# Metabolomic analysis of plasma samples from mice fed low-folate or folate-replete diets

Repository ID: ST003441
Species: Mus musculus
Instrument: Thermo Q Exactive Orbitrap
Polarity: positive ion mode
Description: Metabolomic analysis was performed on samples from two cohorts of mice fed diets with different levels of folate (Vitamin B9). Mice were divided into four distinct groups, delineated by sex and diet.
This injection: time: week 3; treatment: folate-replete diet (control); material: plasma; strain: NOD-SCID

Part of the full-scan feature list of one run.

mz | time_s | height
153.071 | 595 | 3.6e5
199.082 | 595 | 2.8e5
875.229 | 595 | 2.5e5
149.057 | 595 | 1.8e5
135.060 | 595 | 1.5e5
351.198 | 596 | 7.9e5
107.065 | 596 | 4.8e5
968.248 | 596 | 4.1e5
262.051 | 596 | 2.8e5
236.041 | 596 | 2.3e5
212.112 | 596 | 1.4e5
133.097 | 597 | 1.0e6
160.074 | 597 | 9.4e5
409.172 | 597 | 4.9e5
181.058 | 597 | 4.2e5
142.050 | 597 | 3.5e5
216.057 | 597 | 3.1e5
395.162 | 597 | 2.9e5
222.079 | 597 | 1.8e5
131.082 | 597 | 1.4e5
192.131 | 597 | 1.1e5
249.108 | 598 | 8.7e5
153.064 | 598 | 3.5e5
254.080 | 598 | 2.8e5
417.144 | 598 | 2.4e5
970.252 | 598 | 2.2e5
794.479 | 598 | 2.0e5
389.145 | 598 | 1.9e5
345.081 | 598 | 1.4e5
395.150 | 598 | 1.2e5
271.090 | 598 | 1.2e5
237.196 | 598 | 1.0e5
130.098 | 599 | 8.8e5
176.111 | 599 | 7.8e5
158.093 | 599 | 5.2e5
176.164 | 599 | 3.6e5
176.042 | 599 | 3.3e5
215.062 | 599 | 2.7e5
168.138 | 599 | 2.5e5
373.167 | 599 | 2.3e5
332.192 | 599 | 2.1e5
781.912 | 599 | 1.9e5
171.138 | 599 | 1.3e5
241.129 | 599 | 1.3e5
219.195 | 599 | 1.3e5
431.154 | 599 | 1.3e5
205.082 | 599 | 1.1e5
246.145 | 600 | 3.6e5
159.025 | 600 | 3.5e5
176.092 | 600 | 2.8e5
207.124 | 600 | 2.0e5
176.056 | 600 | 1.9e5
206.055 | 600 | 1.8e5
219.174 | 600 | 1.3e5
97.076 | 600 | 1.3e5
233.915 | 602 | 7.9e5
159.129 | 602 | 4.7e5
239.098 | 602 | 2.0e5
226.180 | 602 | 1.1e5
969.028 | 603 | 2.1e5
970.920 | 603 | 1.8e5
794.026 | 603 | 1.3e5
285.119 | 604 | 5.6e5
98.060 | 604 | 2.6e5
206.040 | 604 | 2.2e5
184.058 | 605 | 3.8e5
357.122 | 605 | 3.3e5
109.101 | 605 | 2.5e5
237.911 | 605 | 2.0e5
313.176 | 605 | 2.0e5
123.964 | 605 | 1.7e5
77.027 | 605 | 1.4e5
212.127 | 605 | 1.1e5
134.045 | 606 | 6.1e5
183.019 | 606 | 5.4e5
74.096 | 606 | 3.1e5
121.045 | 606 | 2.7e5
212.081 | 606 | 1.8e5
875.729 | 606 | 1.7e5
205.001 | 606 | 1.4e5
808.581 | 606 | 1.4e5
270.148 | 606 | 8.2e4
447.346 | 606 | 7.3e4
92.046 | 608 | 5.3e5
136.064 | 608 | 2.4e5
178.009 | 608 | 1.7e5
199.044 | 608 | 1.2e5
240.142 | 608 | 8.7e4
434.334 | 608 | 8.7e4
212.015 | 609 | 2.2e5
325.112 | 609 | 1.7e5
272.980 | 609 | 1.3e5
245.077 | 609 | 1.0e5
162.112 | 609 | 8.8e4
216.985 | 610 | 2.1e5
253.008 | 610 | 1.0e5
195.003 | 611 | 5.1e5
173.021 | 611 | 5.0e5
360.150 | 611 | 3.7e5
98.984 | 611 | 3.0e5
873.328 | 611 | 1.6e5
576.193 | 611 | 1.5e5
333.140 | 611 | 1.4e5
250.999 | 611 | 1.2e5
235.913 | 612 | 6.7e5
270.100 | 612 | 4.2e5
166.071 | 612 | 2.6e5
381.079 | 612 | 2.6e5
968.918 | 612 | 2.3e5
212.080 | 612 | 2.0e5
164.067 | 612 | 1.3e5
132.102 | 612 | 1.2e5
217.107 | 612 | 1.1e5
166.123 | 612 | 7.8e4
245.149 | 612 | 7.1e4
273.119 | 613 | 1.7e5
205.118 | 613 | 1.3e5
163.133 | 613 | 1.2e5
292.082 | 613 | 1.1e5
156.138 | 615 | 1.2e5
126.066 | 615 | 1.1e5
172.072 | 615 | 9.7e4
237.196 | 615 | 8.7e4
208.191 | 615 | 7.9e4
785.586 | 615 | 7.6e4
260.070 | 616 | 8.3e4
114.091 | 617 | 7.7e5
873.228 | 617 | 2.2e5
320.083 | 617 | 2.1e5
271.104 | 617 | 1.7e5
342.065 | 617 | 1.1e5
275.135 | 617 | 9.8e4
136.076 | 617 | 9.5e4
111.075 | 617 | 8.1e4
154.086 | 617 | 7.7e4
314.075 | 618 | 3.9e5
155.107 | 618 | 3.4e5
263.160 | 618 | 3.0e5
97.991 | 618 | 1.8e5
303.130 | 618 | 1.5e5
114.066 | 618 | 1.4e5
259.092 | 618 | 1.4e5
131.118 | 618 | 1.4e5
81.045 | 618 | 9.6e4
140.082 | 618 | 9.0e4
272.150 | 618 | 7.8e4
90.091 | 619 | 9.8e5
146.027 | 619 | 2.2e5
154.044 | 619 | 1.4e5
277.116 | 619 | 1.3e5
157.074 | 619 | 1.3e5
190.050 | 619 | 1.1e5
384.220 | 619 | 1.0e5
139.018 | 619 | 9.8e4
617.178 | 619 | 8.4e4
146.165 | 619 | 7.5e4
353.207 | 619 | 7.4e4
216.014 | 621 | 4.8e5
192.032 | 621 | 4.5e5
234.025 | 621 | 3.2e5
188.055 | 621 | 3.0e5
290.020 | 621 | 2.1e5
136.048 | 621 | 1.9e5
241.155 | 621 | 1.9e5
794.300 | 621 | 1.1e5
247.129 | 621 | 1.0e5
206.140 | 621 | 8.3e4
970.364 | 622 | 3.5e5
123.040 | 622 | 3.2e5
182.084 | 622 | 3.1e5
227.064 | 622 | 2.8e5
237.996 | 622 | 2.5e5
252.049 | 622 | 1.6e5
233.149 | 622 | 1.5e5
217.155 | 622 | 1.4e5
527.158 | 622 | 1.2e5
149.060 | 622 | 1.1e5
104.110 | 623 | 5.0e5
104.104 | 623 | 4.2e5
121.966 | 623 | 2.9e5
104.079 | 623 | 2.1e5
105.104 | 623 | 1.8e5
803.409 | 623 | 1.4e5
288.119 | 623 | 1.4e5
279.154 | 623 | 1.3e5
400.887 | 623 | 1.1e5
173.137 | 623 | 1.0e5
170.118 | 623 | 9.0e4
127.050 | 623 | 8.7e4
447.347 | 623 | 8.3e4
163.075 | 623 | 8.1e4
327.127 | 624 | 4.0e5
104.111 | 624 | 3.1e5
104.112 | 624 | 1.7e5
158.081 | 624 | 1.3e5
304.899 | 624 | 1.1e5
265.112 | 624 | 9.3e4
332.156 | 625 | 3.3e5
405.199 | 625 | 3.0e5
246.145 | 625 | 1.2e5
180.087 | 625 | 9.3e4
162.998 | 625 | 8.9e4
278.903 | 625 | 8.8e4
245.113 | 627 | 4.5e5
157.097 | 627 | 2.0e5
199.181 | 627 | 1.4e5
322.910 | 627 | 9.5e4
184.980 | 627 | 8.5e4
202.069 | 627 | 7.4e4
203.053 | 628 | 2.4e5
193.095 | 628 | 1.6e5
144.928 | 628 | 1.4e5
298.052 | 628 | 1.1e5
82.014 | 628 | 8.9e4
251.054 | 629 | 1.5e5
391.960 | 629 | 1.3e5
382.876 | 629 | 1.3e5
138.055 | 629 | 7.3e4
128.954 | 630 | 4.8e5
323.181 | 630 | 2.5e5
396.915 | 630 | 2.3e5
262.151 | 631 | 1.8e5
261.121 | 631 | 1.3e5
159.113 | 631 | 9.9e4
255.064 | 633 | 1.1e5
971.029 | 633 | 7.8e4
314.123 | 635 | 4.9e5
331.147 | 635 | 3.0e5
145.986 | 635 | 1.9e5
969.032 | 635 | 1.3e5
525.211 | 635 | 9.7e4
141.051 | 635 | 7.6e4
445.165 | 636 | 2.3e5
317.180 | 636 | 1.8e5
306.977 | 636 | 1.6e5
100.039 | 636 | 7.4e4
291.155 | 637 | 9.1e5
284.121 | 637 | 3.3e5
304.027 | 637 | 1.2e5
873.932 | 637 | 9.9e4
120.011 | 637 | 9.7e4
189.123 | 637 | 9.0e4
137.096 | 637 | 9.0e4
262.140 | 639 | 9.1e5
278.987 | 639 | 9.1e5
284.995 | 639 | 4.7e5
231.098 | 639 | 3.3e5
267.020 | 639 | 2.6e5
970.589 | 639 | 2.3e5
257.074 | 639 | 2.0e5
273.023 | 639 | 2.0e5
970.807 | 639 | 1.5e5
280.984 | 639 | 1.4e5
247.129 | 639 | 1.4e5
520.253 | 639 | 1.3e5
270.024 | 639 | 1.2e5
234.144 | 639 | 1.2e5
173.117 | 639 | 1.2e5
190.107 | 639 | 1.1e5
74.024 | 639 | 9.7e4
208.155 | 639 | 8.9e4
289.162 | 639 | 8.1e4
245.038 | 640 | 6.7e5
251.041 | 640 | 5.0e5
353.191 | 640 | 4.9e5
287.001 | 640 | 3.9e5
151.983 | 640 | 2.4e5
142.026 | 640 | 2.0e5
273.144 | 640 | 1.6e5
125.090 | 640 | 1.5e5
277.139 | 640 | 1.2e5
126.091 | 640 | 9.6e4
139.087 | 640 | 8.9e4
248.042 | 641 | 2.8e5
212.178 | 641 | 2.2e5
293.009 | 641 | 2.1e5
970.699 | 641 | 1.7e5
261.155 | 641 | 1.2e5
155.991 | 641 | 1.1e5
331.002 | 641 | 7.4e4
190.993 | 642 | 5.7e5
298.137 | 642 | 2.8e5
212.081 | 642 | 2.2e5
970.920 | 642 | 1.3e5
204.134 | 642 | 1.1e5
250.045 | 642 | 9.9e4
164.008 | 642 | 9.1e4
161.096 | 642 | 7.8e4
462.146 | 642 | 7.5e4
232.140 | 643 | 1.0e6
147.113 | 643 | 2.8e5
233.161 | 643 | 2.2e5
84.081 | 643 | 1.1e5
199.169 | 643 | 1.1e5
434.334 | 643 | 9.6e4
284.085 | 643 | 9.5e4
99.055 | 643 | 8.3e4
232.165 | 645 | 5.0e5
210.076 | 645 | 9.4e4
219.134 | 646 | 4.7e5
220.925 | 646 | 2.3e5
233.149 | 646 | 1.8e5
261.108 | 646 | 1.4e5
213.123 | 646 | 1.2e5
132.102 | 646 | 1.0e5
198.112 | 646 | 8.7e4
358.912 | 646 | 8.6e4
219.195 | 646 | 8.1e4
308.091 | 647 | 4.7e5
221.077 | 647 | 3.1e5
438.171 | 647 | 2.8e5
133.061 | 647 | 2.2e5
243.098 | 647 | 1.5e5
354.035 | 647 | 7.8e4
814.625 | 647 | 7.2e4
873.929 | 649 | 9.9e4
277.199 | 649 | 9.6e4
206.140 | 649 | 8.3e4
812.613 | 650 | 2.6e5
834.599 | 650 | 2.0e5
808.581 | 650 | 8.6e4
787.661 | 650 | 7.8e4
212.078 | 652 | 1.2e5
418.842 | 652 | 1.1e5
762.591 | 652 | 1.1e5
384.221 | 652 | 1.0e5
358.876 | 653 | 3.4e5
324.129 | 653 | 2.6e5
254.939 | 653 | 2.0e5
205.086 | 653 | 1.3e5
357.933 | 653 | 8.6e4
176.961 | 654 | 7.8e5
336.894 | 654 | 5.1e5
256.928 | 654 | 3.4e5
416.860 | 654 | 2.6e5
223.074 | 654 | 2.2e5
438.842 | 654 | 2.0e5
236.928 | 654 | 1.3e5
396.860 | 654 | 1.3e5
873.527 | 654 | 1.2e5
498.809 | 654 | 9.8e4
278.909 | 655 | 3.1e5
414.884 | 655 | 1.7e5
875.027 | 655 | 1.2e5
785.587 | 655 | 1.2e5
578.775 | 655 | 1.0e5
316.894 | 656 | 1.6e5
469.105 | 658 | 1.7e5
436.866 | 658 | 1.2e5
396.831 | 658 | 8.1e4
380.857 | 659 | 4.6e5
175.090 | 659 | 8.0e4
193.159 | 660 | 9.7e4
198.943 | 660 | 9.7e4
354.035 | 660 | 8.7e4
808.582 | 661 | 8.9e4
402.839 | 661 | 8.2e4
403.083 | 662 | 1.6e5
835.602 | 662 | 1.4e5
813.619 | 662 | 1.1e5
734.567 | 664 | 1.9e5
233.149 | 664 | 1.6e5
152.071 | 664 | 1.2e5
440.824 | 664 | 8.3e4
703.573 | 665 | 3.6e5
262.907 | 665 | 2.3e5
731.604 | 665 | 1.4e5
811.666 | 665 | 1.2e5
316.127 | 666 | 6.8e5
310.113 | 666 | 5.6e5
300.891 | 666 | 2.2e5
783.570 | 666 | 1.0e5
348.140 | 667 | 1.7e5
301.108 | 667 | 1.2e5
796.476 | 668 | 1.3e5
233.161 | 669 | 1.9e5
128.071 | 669 | 1.2e5
142.948 | 671 | 5.4e5
218.150 | 671 | 3.4e5
353.134 | 671 | 2.9e5
704.576 | 671 | 2.6e5
320.181 | 671 | 1.5e5
273.144 | 672 | 1.3e5
441.145 | 672 | 1.3e5
163.133 | 672 | 9.6e4
755.633 | 673 | 2.2e5
217.129 | 673 | 1.4e5
317.179 | 674 | 2.5e5
520.253 | 674 | 2.4e5
331.147 | 674 | 1.9e5
806.567 | 674 | 1.5e5
277.139 | 674 | 1.3e5
212.127 | 674 | 1.1e5
968.696 | 675 | 1.0e5
205.118 | 679 | 8.3e5
276.920 | 679 | 1.4e5
280.935 | 683 | 1.4e5
100.076 | 683 | 1.3e5
735.567 | 684 | 1.7e5
205.086 | 684 | 1.1e5
